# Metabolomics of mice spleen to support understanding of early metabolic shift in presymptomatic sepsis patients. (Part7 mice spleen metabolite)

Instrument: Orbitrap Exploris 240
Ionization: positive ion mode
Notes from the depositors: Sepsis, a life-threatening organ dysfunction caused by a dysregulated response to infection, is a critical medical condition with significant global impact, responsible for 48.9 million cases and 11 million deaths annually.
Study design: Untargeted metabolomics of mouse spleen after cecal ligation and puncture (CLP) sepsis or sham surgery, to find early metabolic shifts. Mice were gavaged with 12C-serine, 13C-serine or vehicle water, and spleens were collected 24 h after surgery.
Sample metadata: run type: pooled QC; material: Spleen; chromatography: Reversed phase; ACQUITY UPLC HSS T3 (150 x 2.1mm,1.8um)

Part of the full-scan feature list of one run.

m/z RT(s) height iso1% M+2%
224.062 497 8.4e5 - -
332.120 497 7.4e5 - -
225.061 497 6.8e5 - -
298.082 497 6.1e5 - -
430.888 497 4.8e5 - -
432.885 497 4.2e5 - -
299.078 497 3.8e5 - -
428.891 497 2.8e5 - -
288.290 497 1.7e6 19 -
268.227 497 7.5e5 - -
447.283 497 6.6e5 - -
744.453 497 5.3e5 42 -
288.253 497 4.6e5 - -
788.479 497 4.4e5 41 -
656.401 498 5.2e5 - -
700.427 498 4.9e5 - -
325.201 499 6.1e5 - -
185.154 499 4.6e5 - -
689.427 499 4.4e5 99 -
337.271 499 3.7e5 - -
167.143 499 3.1e5 - -
623.387 500 1.7e6 74 -
645.401 500 1.3e6 71 -
667.414 500 7.4e5 90 -
579.361 500 2.8e6 58 -
601.374 500 2.2e6 69 -
249.183 500 9.3e5 - -
209.190 500 8.7e5 - -
191.179 500 8.3e5 - -
135.117 500 4.2e5 - -
153.127 500 2.9e5 - -
327.078 501 2.6e6 20 -
189.073 501 1.5e6 - -
310.201 501 6.8e5 - -
297.204 501 6.6e5 16 -
315.157 501 3.1e5 - -
469.296 502 2.9e6 51 -
447.283 502 2.0e6 54 -
294.206 502 1.1e6 - -
876.532 502 7.0e5 58 -
221.117 502 5.1e5 - -
272.258 502 4.2e5 - -
920.556 502 4.0e5 55 -
237.185 502 2.9e5 - -
277.180 502 2.8e5 - -
744.453 503 2.1e6 42 14
788.479 503 1.5e6 50 14
231.159 503 1.5e6 - -
425.270 503 1.4e6 50 -
832.505 503 1.1e6 52 -
175.096 503 7.9e5 - -
403.256 503 6.8e5 43 -
119.034 503 4.4e5 - -
211.169 503 4.2e5 - -
101.023 503 4.1e5 - -
269.173 503 3.1e5 - -
700.427 503 2.2e6 37 10
656.401 503 2.0e6 36 9
612.374 503 1.6e6 37 -
568.348 503 1.2e6 35 -
436.269 503 4.0e5 - -
309.206 504 1.8e6 - -
524.322 504 8.8e5 36 -
480.295 504 5.9e5 33 -
345.275 504 2.8e6 20 -
367.257 504 4.0e5 - -
330.227 506 3.6e5 - -
239.164 506 1.7e6 16 -
183.102 506 4.6e5 - -
256.191 506 4.2e5 - -
205.159 506 4.1e5 - -
310.201 507 7.3e5 - -
368.301 507 3.7e5 - -
198.185 508 3.0e5 - -
291.196 508 1.1e6 22 -
331.188 508 9.6e5 - -
301.249 508 6.3e5 - -
165.055 508 3.7e5 - -
253.143 509 3.0e5 - -
365.278 510 7.8e5 - -
240.232 510 3.1e5 - -
186.185 510 2.9e5 - -
280.248 511 8.2e5 - -
263.222 511 4.7e5 - -
277.180 512 2.6e6 17 -
354.285 512 1.9e6 20 -
203.107 512 1.7e6 15 -
221.117 512 1.2e6 17 -
238.144 512 6.0e5 - -
320.243 512 4.1e5 - -
294.206 512 3.8e5 - -
315.135 512 3.0e5 - -
230.211 512 3.9e5 - -
235.169 517 1.2e6 16 -
256.300 517 7.8e5 21 -
267.157 520 8.5e5 - -
189.112 520 6.7e5 - -
129.055 520 5.8e5 - -
87.044 520 5.7e5 - -
101.060 520 2.8e5 - -
297.243 522 4.8e5 - -
332.280 522 4.6e5 - -
337.235 522 4.3e5 - -
279.232 522 3.8e5 - -
315.253 522 3.1e5 - -
382.296 522 3.9e5 - -
315.264 523 7.7e5 23 -
682.290 524 5.4e5 - -
219.174 525 3.4e5 - -
279.204 525 3.8e5 - -
163.075 525 3.0e5 - -
161.096 526 5.0e5 - -
212.201 526 5.0e5 - -
98.984 526 3.3e5 - -
177.127 526 2.8e5 - -
444.362 528 1.5e6 31 -
503.290 528 4.9e5 - -
846.611 528 4.7e5 - -
107.587 528 3.3e5 - -
603.214 528 3.0e5 - -
202.078 529 2.7e6 17 -
429.340 529 2.0e6 - -
540.269 529 1.8e6 36 -
841.653 529 1.6e6 - -
467.239 529 1.3e6 28 -
863.587 529 1.1e6 50 -
879.550 529 1.1e6 - -
213.149 529 1.1e6 - -
203.086 529 7.3e5 - -
782.570 529 6.8e5 - -
868.656 529 6.6e5 56 -
93.628 529 6.6e5 - -
413.320 529 5.9e5 - -
412.336 529 5.4e5 - -
93.853 529 5.4e5 - -
581.232 529 5.4e5 - -
94.180 529 5.2e5 - -
457.358 529 5.2e5 - -
91.849 529 5.0e5 - -
513.244 529 4.5e5 - -
824.627 529 3.8e5 - -
394.303 529 2.8e5 - -
315.301 529 2.0e6 17 -
758.570 529 1.7e6 53 -
376.293 529 1.2e6 - -
451.276 529 1.1e6 36 -
316.321 529 8.1e5 - -
267.172 529 6.2e5 - -
778.596 529 6.0e5 - -
657.428 529 5.5e5 - -
497.272 529 4.6e5 - -
474.354 529 4.0e5 - -
613.169 529 3.6e5 - -
635.152 529 3.6e5 - -
783.552 530 1.5e6 - -
349.259 530 6.3e5 - -
310.310 531 1.3e6 24 -
257.211 531 1.2e6 19 -
366.285 531 9.2e5 - -
397.237 531 3.1e5 - -
335.125 531 1.5e6 19 -
387.214 531 7.1e5 - -
351.099 531 3.2e5 - -
380.301 531 2.9e5 - -
265.216 532 5.1e5 - -
248.258 532 3.9e5 - -
163.039 533 1.7e6 10 -
266.209 533 1.3e6 13 -
195.102 533 5.8e5 - -
223.096 533 3.9e5 - -
269.247 533 4.8e5 - -
332.292 533 3.6e5 - -
361.222 535 1.9e6 20 -
383.204 535 8.9e5 19 -
129.055 535 6.5e5 - -
378.249 535 3.0e5 - -
297.082 536 2.8e6 - -
223.064 536 1.3e6 - -
371.101 536 7.8e5 29 -
298.082 536 5.5e5 - -
360.324 536 5.1e5 - -
281.173 536 4.2e5 - -
411.094 536 4.2e5 - -
299.079 536 3.8e5 - -
203.128 536 3.6e5 - -
143.070 536 3.0e5 - -
181.071 536 2.8e5 - -
222.183 537 1.6e6 10 -
167.055 537 8.0e5 - -
299.062 537 3.7e5 - -
317.115 539 5.6e5 - -
181.049 539 4.8e5 - -
381.297 539 3.4e5 - -
359.291 539 2.8e5 - -
233.211 539 4.9e5 - -
185.117 540 2.3e6 - -
217.143 540 2.8e5 - -
277.237 541 3.2e5 - -
399.235 541 6.3e5 21 -
359.243 541 2.7e5 - -
271.227 543 1.3e6 19 -
285.242 543 8.0e5 18 -
275.222 543 7.6e5 - -
191.086 544 1.7e6 14 -
233.190 544 7.8e5 - -
275.258 544 6.3e5 - -
292.285 544 6.1e5 - -
355.215 544 4.5e5 - -
415.247 544 3.2e5 - -
380.301 545 2.3e6 20 -
392.281 545 6.3e5 - -
357.244 545 4.6e5 - -
406.297 545 3.1e5 - -
727.478 545 2.8e5 - -
719.491 545 7.6e5 43 -
397.236 545 6.2e5 21 -
375.255 545 3.3e5 - -
321.167 547 6.6e5 - -
297.082 547 4.3e5 - -
200.201 548 1.3e6 13 -
416.367 549 1.5e6 33 -
363.320 549 3.3e5 - -
421.323 549 3.1e5 - -
247.227 551 7.8e5 15 -
440.268 551 2.5e6 20 -
423.241 551 5.5e5 - -
336.311 552 1.9e6 19 -
443.205 552 1.8e6 22 -
421.223 552 1.1e6 24 -
416.268 552 1.0e6 20 -
319.284 552 8.8e5 16 -
459.179 552 7.7e5 - -
746.667 552 4.0e5 - -
746.562 552 3.4e5 - -
255.232 552 3.4e5 - -
467.205 552 3.0e5 - -
291.253 553 1.1e6 19 -
308.279 553 6.7e5 - -
335.279 553 5.2e5 24 -
427.267 553 5.1e5 22 -
326.378 553 4.1e5 - -
396.332 553 4.0e5 - -
352.306 553 5.2e5 - -
273.185 554 1.4e6 22 -
788.037 554 5.2e5 - -
787.927 555 5.9e5 - -
788.149 555 3.8e5 - -
709.486 555 3.0e5 - -
834.450 555 2.9e5 - -
834.333 555 2.8e5 - -
834.097 555 2.7e5 - -
394.280 555 1.2e6 23 -
787.871 555 3.6e5 - -
746.404 555 3.5e5 - -
709.234 555 3.5e5 - -
747.824 555 3.1e5 - -
183.174 556 2.2e6 14 -
359.243 556 1.8e6 24 -
788.093 556 5.5e5 - -
787.982 556 5.0e5 - -
318.244 556 4.9e5 - -
468.308 556 4.0e5 - -
415.209 556 4.0e5 - -
109.101 556 3.9e5 - -
95.085 556 3.8e5 - -
301.218 556 3.7e5 - -
201.185 556 3.1e5 - -
637.468 556 3.0e5 - -
372.347 556 2.9e5 - -
709.084 556 2.8e5 - -
571.418 557 2.7e6 36 -
313.178 557 2.6e6 17 6
292.248 557 1.3e6 - -
746.616 557 8.9e5 - -
363.311 557 7.5e5 - -
579.404 557 5.3e5 - -
323.200 557 5.0e5 - -
306.264 557 4.0e5 - -
310.237 557 3.8e5 - -
709.184 557 3.2e5 - -
886.291 557 3.0e5 - -
945.507 557 2.9e5 - -
747.665 557 2.8e5 - -
465.249 557 1.1e6 25 -
487.231 557 1.1e6 25 -
746.510 557 5.4e5 - -
834.273 557 5.4e5 - -
385.292 557 4.2e5 - -
886.355 557 4.0e5 - -
746.721 557 3.8e5 65 -
503.205 557 3.4e5 - -
709.386 557 3.4e5 - -
834.216 557 3.3e5 - -
268.227 558 1.0e6 17 -
191.179 558 8.3e5 - -
709.284 558 4.8e5 - -
834.155 558 3.9e5 - -
233.190 558 3.7e5 - -
746.458 558 4.0e5 - -
788.204 558 2.8e5 - -
373.306 559 6.1e5 - -
834.391 559 3.7e5 - -
429.319 562 5.4e5 - -
387.274 562 5.3e5 - -
531.257 562 5.1e5 - -
247.227 563 4.8e5 - -
427.267 565 2.7e6 23 -
422.311 565 1.7e6 24 -
397.271 565 5.0e5 26 -
548.346 566 1.4e6 32 -
405.285 566 7.1e5 22 -
271.190 566 3.8e5 - -
293.173 566 2.9e5 - -
341.305 566 9.4e5 - -
359.316 567 3.0e6 - -
376.342 567 1.0e6 21 -
344.227 567 3.0e5 - -
371.327 568 1.2e6 18 -
697.432 568 4.4e5 83 -
675.419 568 5.4e5 87 -
653.406 569 9.8e5 57 -
512.416 570 2.6e6 28 5
592.373 570 1.3e6 31 -
631.393 570 1.2e6 62 -
609.380 571 1.6e6 70 -
587.367 572 1.7e6 68 -
565.353 572 2.2e6 59 -
616.462 572 2.9e5 - -
247.227 573 2.4e6 17 -
403.233 573 2.2e6 20 -
556.442 573 1.3e6 31 -
425.215 573 1.1e6 23 -
636.399 573 1.0e6 31 -
107.070 573 1.0e6 - -
258.243 573 8.8e5 - -
329.160 573 8.2e5 - -
269.209 573 3.1e5 - -
543.340 574 2.3e6 68 -
528.410 574 2.8e5 - -
521.327 574 2.3e6 68 -
484.384 574 2.8e5 - -
499.314 575 2.1e6 62 -
494.324 575 1.4e6 25 -
291.253 575 1.0e6 14 -
308.280 575 4.0e5 - -
440.358 575 3.0e5 - -
396.332 575 2.9e5 - -
680.425 576 7.2e5 35 -
284.331 576 6.2e5 - -
600.468 576 5.5e5 42 -
477.301 576 1.6e6 57 -
936.569 576 4.9e5 58 -
330.337 577 5.7e5 - -
325.199 578 2.1e6 18 -
285.206 578 1.3e6 18 -
455.288 578 9.1e5 59 -
892.542 578 7.5e5 58 21
724.451 578 4.5e5 43 -
848.516 578 1.1e6 50 14
433.274 578 4.2e5 - -
804.490 579 1.2e6 49 18
422.311 579 1.2e6 23 -
427.267 580 2.6e6 22 -
405.285 580 8.0e5 23 -
375.290 580 4.1e5 49 -
217.143 581 1.5e6 13 -
760.463 581 1.4e6 47 12
185.117 581 9.9e5 - -
397.304 581 3.9e5 39 -
309.204 581 2.3e6 17 -
203.128 581 1.5e6 10 -
716.437 581 1.2e6 44 13
231.159 581 7.9e5 - -
672.411 582 1.0e6 40 13
318.264 583 6.1e5 21 -
628.384 583 7.7e5 38 -
593.442 583 3.0e5 - -
584.358 585 5.1e5 42 -
372.347 585 4.0e5 - -
444.362 585 3.9e5 - -
540.332 585 3.6e5 34 -
343.332 595 6.9e5 22 -
285.242 597 3.3e5 - -
568.340 599 1.2e6 36 -
480.157 599 2.8e5 - -
463.131 600 9.9e5 42 27
371.101 600 3.2e5 - -
402.358 602 1.9e6 28 -
566.322 602 4.0e5 39 -
272.258 603 1.4e6 17 -
353.230 603 3.7e5 20 -
294.240 603 3.0e5 - -
228.232 610 1.0e6 15 -
299.258 612 7.4e5 20 -
313.274 612 4.7e5 22 -
261.242 616 5.1e5 - -
363.172 617 7.8e5 26 -
385.154 617 4.9e5 19 -
194.115 618 4.7e5 - -
283.263 619 3.8e5 24 -
